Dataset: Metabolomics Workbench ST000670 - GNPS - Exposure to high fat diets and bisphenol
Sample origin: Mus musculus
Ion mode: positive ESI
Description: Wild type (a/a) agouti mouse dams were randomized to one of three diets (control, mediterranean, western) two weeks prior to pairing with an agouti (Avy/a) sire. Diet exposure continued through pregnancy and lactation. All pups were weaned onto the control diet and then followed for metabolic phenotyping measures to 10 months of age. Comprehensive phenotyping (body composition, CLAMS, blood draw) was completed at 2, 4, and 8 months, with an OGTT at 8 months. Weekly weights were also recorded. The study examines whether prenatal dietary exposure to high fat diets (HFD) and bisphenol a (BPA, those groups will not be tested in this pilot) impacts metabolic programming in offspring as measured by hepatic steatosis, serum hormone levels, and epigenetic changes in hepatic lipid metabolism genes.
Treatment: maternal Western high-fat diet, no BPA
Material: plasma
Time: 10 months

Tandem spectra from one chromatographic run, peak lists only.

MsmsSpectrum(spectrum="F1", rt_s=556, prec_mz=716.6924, mz=[59.0623,680.6226,703.6954,716.6915], intensity=[26,10,100,53])

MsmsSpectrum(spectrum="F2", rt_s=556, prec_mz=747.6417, mz=[59.0622,88.0759,88.1126,184.0708,604.5397,640.6154,641.6402,646.6093,679.6070,680.6240,681.6292,685.6381,686.6194,687.6408,703.6968,716.5833,716.6941,745.2583,745.3315,745.5499,745.5889,745.6207,745.7364,747.6395], intensity=[13,3,10,3,2,3,5,2,2,2,6,2,2,5,27,6,42,2,2,7,3,9,73,100])

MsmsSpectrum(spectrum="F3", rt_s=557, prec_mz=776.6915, mz=[88.0740,88.1129,184.0730,185.0793,369.3510,591.3524,640.6250,675.6660,679.6165,680.6063,681.6141,681.6399,687.6377,703.6959,716.6992,745.6255,745.7260,745.7688,746.6229,747.5063,747.5449,747.6365,747.6921,747.7175,747.7517,747.7753,774.1174,776.6910], intensity=[4,13,14,3,5,3,18,7,4,7,9,6,11,20,19,5,40,8,5,5,14,100,10,12,12,9,4,73])

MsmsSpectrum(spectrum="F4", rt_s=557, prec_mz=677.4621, mz=[360.3526,361.3562,362.3596,640.6293,641.6328,642.6340], intensity=[5,9,6,3,10,100])

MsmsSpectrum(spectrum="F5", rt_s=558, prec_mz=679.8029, mz=[360.3544,361.3548,362.3590,363.3606,641.6312,642.6346,643.6382,644.6415,661.6669], intensity=[3,8,10,4,6,19,100,31,2])

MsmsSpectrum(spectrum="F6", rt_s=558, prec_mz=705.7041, mz=[311.2207,369.3521,679.6115,696.5933,705.7025], intensity=[3,29,3,100,44])

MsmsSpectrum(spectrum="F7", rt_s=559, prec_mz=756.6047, mz=[184.0734,337.2409,343.2243,355.2533,369.3516,373.2628,397.2959,415.3045,635.5396,696.5862,705.7094,711.5686,711.6276,711.6458,714.6026,756.6066], intensity=[2,2,3,11,5,8,1,2,1,28,4,51,1,2,1,100])

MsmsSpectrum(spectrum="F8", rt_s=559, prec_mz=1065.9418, mz=[149.0229,167.0336,279.1585,355.2509,360.3509,373.2628,391.2847,392.2897,640.6276,658.6349,675.6662,696.5855,711.5714,756.6078,1048.8691,1065.9408], intensity=[12,3,6,8,5,4,100,2,62,3,25,18,6,49,2,27])

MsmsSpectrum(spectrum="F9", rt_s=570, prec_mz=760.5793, mz=[184.0733,478.3884,758.5692,758.7316,760.5831], intensity=[48,8,100,3,95])

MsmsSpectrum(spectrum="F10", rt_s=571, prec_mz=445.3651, mz=[69.0682,139.0713,139.0838,203.1330,204.1289,222.7995,222.9049,227.1827,231.1374,249.8296,289.2848,307.3039,428.3123,445.3608], intensity=[3,4,9,10,16,11,22,27,33,6,31,13,15,100])

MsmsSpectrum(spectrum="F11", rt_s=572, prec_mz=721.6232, mz=[59.0625,183.1785,295.2231,343.2159,369.3525,411.3422,439.3789,451.2179,467.4109,495.4409,523.4753,551.4993,579.5212,580.5458,663.4385,663.5761,704.7325,712.4782,712.5673,712.6435,721.6230], intensity=[13,1,2,2,7,4,18,2,16,23,4,6,2,5,1,5,3,1,29,52,100])

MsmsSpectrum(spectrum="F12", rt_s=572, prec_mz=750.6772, mz=[88.1133,369.3539,439.3768,451.2283,467.4172,477.4037,495.4393,549.4821,551.5096,577.5239,616.1760,712.5668,712.6422,720.3996,721.4775,721.5693,721.6219,721.6964,748.1429,750.6740], intensity=[20,2,3,2,1,1,5,3,2,1,2,6,11,1,20,2,64,2,2,100])

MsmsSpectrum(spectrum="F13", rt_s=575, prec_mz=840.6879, mz=[184.0730,197.0810,337.2758,494.4292,518.4301,543.4415,545.4564,547.4722,569.4528,571.4738,573.4858,597.4880,599.5045,600.5017,601.5218,602.5261,603.5334,763.5038,775.5446,781.5270,782.5725,795.6324,798.6651,805.6669,815.5325,815.6960,823.6822,840.6999], intensity=[2,1,1,1,1,8,3,2,1,1,1,2,12,1,2,1,1,1,1,1,2,2,1,1,1,23,5,100])

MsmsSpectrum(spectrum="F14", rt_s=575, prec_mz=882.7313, mz=[88.1124,543.4407,545.4588,597.4915,599.5050,601.5144,782.5684,815.6934,823.6805,840.6128,840.7018,882.7330], intensity=[4,9,3,3,20,2,3,3,7,3,100,48])

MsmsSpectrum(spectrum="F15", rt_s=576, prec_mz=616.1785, mz=[102.1271,117.1029,143.0171,233.1839,329.2156,347.2310,371.2456,413.2873,419.2348,475.3054,492.3827,492.4044,498.1581,515.3546,515.4095,532.3138,532.3777,532.3878,532.4357,557.1609,616.1768], intensity=[2,1,6,2,18,1,2,2,1,1,2,6,1,2,44,1,2,2,15,16,100])

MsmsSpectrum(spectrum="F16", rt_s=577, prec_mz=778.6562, mz=[239.0566,255.0532,271.0484,289.0566,383.3651,479.3011,491.3404,507.3369,557.1612,576.5009,579.5358,616.1754,617.1765,676.6986,694.5427,694.5931,694.6167,694.7073,731.5939,743.6202,760.6491,760.7356,761.6382,761.6765,778.6616], intensity=[6,4,6,3,2,4,16,4,3,2,100,9,4,6,17,3,3,10,3,49,4,5,18,2,56])

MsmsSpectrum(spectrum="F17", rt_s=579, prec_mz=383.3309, mz=[79.0546,81.0688,81.0815,95.0868,107.0484,119.0892,121.1030,133.1051,143.0845,149.0227,149.1346,171.0307,173.0541,177.0071,177.0427,189.1605,194.0336,195.0174,195.0522,197.1315,219.0564,219.0949,229.2039,237.0654,237.1002,279.0954,365.3463,383.3310], intensity=[1,1,1,1,1,1,1,1,1,12,1,1,1,5,10,2,1,15,10,1,18,2,3,5,4,21,2,100])

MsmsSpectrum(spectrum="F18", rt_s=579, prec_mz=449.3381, mz=[59.0621,301.1410,383.3280,413.2667,449.3389], intensity=[24,5,4,100,12])

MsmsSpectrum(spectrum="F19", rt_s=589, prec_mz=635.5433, mz=[59.0586,135.1120,163.1109,165.0907,175.1122,177.0908,191.1071,205.1210,219.1415,233.1502,275.2049,367.2542,367.3357,369.3508,383.3329,401.3407,411.3494,429.2707,429.3723], intensity=[2,2,5,17,4,3,3,8,2,3,3,2,5,43,2,3,5,3,100])

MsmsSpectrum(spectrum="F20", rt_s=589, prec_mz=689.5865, mz=[163.1088,165.0904,187.1081,189.1604,203.1771,215.1805,233.2296,243.2108,284.1609,287.2717,303.2288,321.2409,369.3018,369.3514,401.3478,429.2473,429.3743,635.5358,635.6343,689.5814], intensity=[2,2,2,2,2,1,3,5,1,2,3,15,1,49,2,5,41,15,8,100])

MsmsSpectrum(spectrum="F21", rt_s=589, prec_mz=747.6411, mz=[59.0631,343.2227,369.3521,429.3689,689.5826,709.3091,711.5661,747.6416], intensity=[6,8,4,2,14,3,100,30])

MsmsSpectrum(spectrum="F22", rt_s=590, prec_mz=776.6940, mz=[88.1136,184.0729,711.5607,711.5828,747.6311,747.6608,758.5702,760.5859,760.7514,760.8638,776.6946], intensity=[6,27,6,3,4,5,48,100,3,4,24])

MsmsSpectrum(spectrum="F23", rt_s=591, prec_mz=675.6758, mz=[321.3115,338.3417,338.3669,360.3541,616.1819,640.6307,640.6609,658.6482,659.6268,675.6757], intensity=[8,40,2,8,32,16,3,100,2,12])

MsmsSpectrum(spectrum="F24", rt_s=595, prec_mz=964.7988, mz=[88.1128,577.5256,601.5181,603.5343,617.5042,624.4947,665.5118,873.6912,874.6893,899.6650,899.7308,904.7523,923.7109,923.7797,933.7524,933.7750,939.6833,939.8062,959.6910,959.7770], intensity=[17,2,10,5,4,2,3,3,7,4,2,3,37,3,6,5,34,33,9,100])

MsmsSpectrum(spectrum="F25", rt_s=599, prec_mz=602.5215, mz=[88.1134,149.0238,251.0433,307.1087,363.1639,419.2232,475.2888,492.4018,602.5192], intensity=[38,5,5,18,9,3,26,100,59])

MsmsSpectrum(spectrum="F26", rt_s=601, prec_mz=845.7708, mz=[261.2209,263.2361,545.4564,546.4601,547.4722,548.4756,549.4874,550.4914,571.4719,572.4748,573.4879,574.4911,575.5020,576.5070,599.5032,600.5068,601.5170,602.5217,810.7068,828.7161,843.0353], intensity=[2,3,8,14,53,100,11,20,6,14,27,65,7,14,22,55,5,11,6,48,4])

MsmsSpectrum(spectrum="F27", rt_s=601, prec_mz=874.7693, mz=[263.2357,545.4581,546.4608,547.4720,548.4755,549.4897,550.4921,571.4731,572.4764,573.4865,574.4890,575.4977,576.5035,577.5018,599.5020,600.5065,601.5097,602.5195,603.5178,787.6063,810.6987,828.7164,845.7426,857.7390,874.7694], intensity=[2,5,10,35,73,9,14,5,10,18,52,12,21,6,16,44,7,15,6,3,2,20,78,6,100])

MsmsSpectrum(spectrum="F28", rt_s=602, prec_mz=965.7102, mz=[88.1124,203.1793,263.2363,269.2255,287.2367,337.2738,573.4882,597.4854,599.5037,601.5187,621.4902,623.5028,625.5190,885.7247,903.7448,920.7693,965.6995], intensity=[4,3,3,3,4,12,5,2,100,6,3,54,3,2,13,22,20])

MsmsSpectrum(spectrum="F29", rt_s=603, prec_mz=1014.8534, mz=[88.1124,647.4995,649.5181,673.5192,977.7588,994.7845,1014.8462], intensity=[2,11,9,12,5,100,17])

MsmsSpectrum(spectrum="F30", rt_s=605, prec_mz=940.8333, mz=[88.1133,577.5179,603.5347,629.5489,925.7263,940.8273], intensity=[14,7,1,1,44,100])

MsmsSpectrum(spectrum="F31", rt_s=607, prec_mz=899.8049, mz=[598.4916,599.4999,600.5073,601.5122,602.5156,603.5260,604.5271,832.7396,864.7444,881.7508,882.7554,896.8945], intensity=[5,22,61,100,87,14,11,10,5,3,76,3])

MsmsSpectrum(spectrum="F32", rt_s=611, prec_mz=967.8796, mz=[88.1133,89.1160,561.4874,563.4998,575.5057,576.5074,587.5026,601.5185,603.5357,611.5023,649.5225,891.7461,908.7725,964.7365], intensity=[100,9,11,6,6,4,5,5,3,3,4,5,83,3])

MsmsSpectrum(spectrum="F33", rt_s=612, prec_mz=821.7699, mz=[521.4561,522.4595,523.4720,524.4758,547.4721,548.4761,549.4867,550.4913,575.5034,576.5073,577.5161,578.5212,604.5396,804.7144,819.1093], intensity=[26,44,34,61,48,100,33,66,38,99,6,15,9,6,4])

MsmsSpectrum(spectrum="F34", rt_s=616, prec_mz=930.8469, mz=[88.1130,102.1280,264.2668,603.5344,605.5529,612.6068,910.7704,910.7971,916.7451,916.8310,930.8380], intensity=[3,8,2,7,5,3,2,2,8,100,82])

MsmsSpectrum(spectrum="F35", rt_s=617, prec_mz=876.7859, mz=[264.2394,549.4899,573.4836,574.4913,575.4966,576.4976,577.5081,578.5113,579.5153,580.5244,581.5273,597.4778,599.5008,600.5018,601.5088,602.5120,603.5182,604.5246,605.5308,782.5630,789.6149,837.7257,841.7573,855.7376,859.7532,870.7476,876.7819], intensity=[1,1,1,1,4,9,11,11,7,1,1,1,2,2,5,7,6,3,2,1,1,1,1,20,7,1,100])

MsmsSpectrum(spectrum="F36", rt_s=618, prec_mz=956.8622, mz=[102.1285,927.7377,927.8181,939.7636,942.8439,956.8595], intensity=[33,13,2,4,60,100])

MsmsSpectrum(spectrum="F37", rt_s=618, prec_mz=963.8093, mz=[59.0623,927.7305,939.7632,942.8439,956.7681,956.8577,963.8103], intensity=[9,2,4,10,23,81,100])

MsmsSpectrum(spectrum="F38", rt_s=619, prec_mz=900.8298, mz=[263.2373,264.2409,339.2885,340.2939,575.5017,576.5069,577.5104,596.8564,599.5034,600.5073,601.5128,602.5219,603.5259,604.5388,605.5410,626.5226,627.5276,628.5377,629.5415,834.7502,865.7537,882.7604,883.7654,897.9000], intensity=[3,2,3,3,5,8,8,2,21,71,99,92,100,18,19,5,9,3,4,3,9,3,85,6])

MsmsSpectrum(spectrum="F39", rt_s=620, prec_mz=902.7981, mz=[263.2346,339.2872,576.5060,577.5074,578.5132,597.8618,598.8649,599.5004,600.5044,601.5106,602.5182,603.5237,604.5297,605.5328,606.5447,607.5446,613.8901,614.8939,626.5193,627.5256,628.5297,629.5388,865.7477,867.7611,883.7656,885.7699,900.7886,902.7981], intensity=[1,1,2,2,1,6,4,3,11,18,22,26,12,10,2,1,3,2,1,1,1,1,1,1,4,9,4,100])

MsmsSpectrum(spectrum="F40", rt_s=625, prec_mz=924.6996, mz=[203.1797,265.2530,269.2269,287.2377,339.2899,575.5035,577.5168,601.5192,603.5327,623.5051,625.5173,627.5347,651.5346,889.7645,907.7732,921.8361], intensity=[7,4,9,15,18,10,3,24,100,3,67,14,9,5,47,5])

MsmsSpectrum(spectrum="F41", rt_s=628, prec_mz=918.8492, mz=[611.8781,612.8857,613.8917,614.8962,615.8986,916.3392,918.8497], intensity=[6,11,100,78,4,4,7])

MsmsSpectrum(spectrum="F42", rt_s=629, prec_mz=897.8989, mz=[184.0742,203.1817,287.2376,313.2745,551.4987,573.4872,575.5049,575.5333,576.5229,577.4836,577.5157,597.4853,599.4987,600.5072,601.5178,603.5303,603.5580,611.8752,625.5184,625.5560,784.6068,810.5742,810.6063,871.7451,871.7787,872.7662,880.7549,881.7362], intensity=[14,7,13,9,36,11,12,13,30,9,100,14,30,10,11,10,10,13,33,7,18,19,35,40,12,55,16,31])

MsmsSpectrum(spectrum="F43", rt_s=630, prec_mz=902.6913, mz=[265.2524,577.5162,578.5221,579.5234,600.5075,601.5173,602.5215,603.5255,604.5373,605.5405,628.5394,629.5427,867.7715,885.7814,899.9136], intensity=[2,3,2,2,4,44,73,100,44,40,3,4,4,30,3])

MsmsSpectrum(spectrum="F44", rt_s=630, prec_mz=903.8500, mz=[578.5200,601.5164,602.5229,603.5271,604.5330,605.5418,606.5459,629.5425,630.5474,868.7731,885.7820,886.7860,900.9174], intensity=[2,15,58,100,85,48,25,2,2,2,3,20,3])

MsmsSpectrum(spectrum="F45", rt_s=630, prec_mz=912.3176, mz=[339.2892,577.5202,589.5203,591.5363,601.5158,602.5214,603.5261,604.5314,605.5421,606.5439,607.8533,608.8609,609.8682,610.8705,611.8784,612.8875,613.5182,613.8925,625.5192,627.5416,629.5399,630.5428,639.5361,868.7740,886.7849,895.7751,903.8122,912.3149], intensity=[2,6,3,12,12,41,78,76,37,29,14,17,17,13,8,5,6,3,4,2,2,3,3,3,11,5,56,100])

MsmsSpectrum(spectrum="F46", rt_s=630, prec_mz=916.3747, mz=[591.5384,603.5284,607.8544,608.8607,609.8665,610.8715,611.8803,612.8874,613.8925,614.8946,912.3130,912.7976], intensity=[2,2,3,3,4,9,100,85,32,3,13,11])

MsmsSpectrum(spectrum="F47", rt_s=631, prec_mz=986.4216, mz=[88.1127,102.1282,970.8770,986.4186], intensity=[5,11,100,33])

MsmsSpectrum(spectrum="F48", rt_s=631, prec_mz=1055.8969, mz=[184.0734,391.2837,393.2110,421.2028,477.2624,533.3237,641.5499,657.5788,757.6116,785.6070,907.7648,970.8378,970.8787,985.9029,986.4188,986.9011,989.4338,989.7522,989.8243,989.8608,989.9414,1055.9076], intensity=[4,2,2,7,11,8,2,2,23,91,9,2,17,3,19,19,100,2,4,2,4,94])

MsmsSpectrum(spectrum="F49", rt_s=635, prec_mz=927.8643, mz=[265.2526,271.2413,289.2520,313.2724,315.2670,316.2719,339.2891,340.2928,577.5174,578.5220,601.5158,602.5204,603.5333,604.5375,605.5475,606.5519,625.5187,626.5181,627.5333,628.5372,629.5477,630.5518,653.5496,654.5529,892.7798,909.7849,910.7926,924.8448], intensity=[4,5,6,4,8,4,14,5,57,59,7,8,78,93,6,8,4,6,80,100,10,12,39,54,10,11,90,7])

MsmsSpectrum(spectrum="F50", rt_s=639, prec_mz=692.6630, mz=[147.1170,161.1323,369.3531,370.3571,371.3604,675.5999], intensity=[2,2,42,100,64,2])

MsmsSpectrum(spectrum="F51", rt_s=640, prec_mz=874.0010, mz=[135.1169,147.1158,148.1201,161.1329,162.1364,175.1491,243.2092,244.2136,257.2257,258.2318,259.2398,260.2468,262.2630,288.2783,369.3517,370.3543,371.3590,575.5009,577.5186,601.5181,692.6241], intensity=[2,3,2,5,3,3,2,3,3,2,3,2,2,3,42,100,63,9,4,7,21])
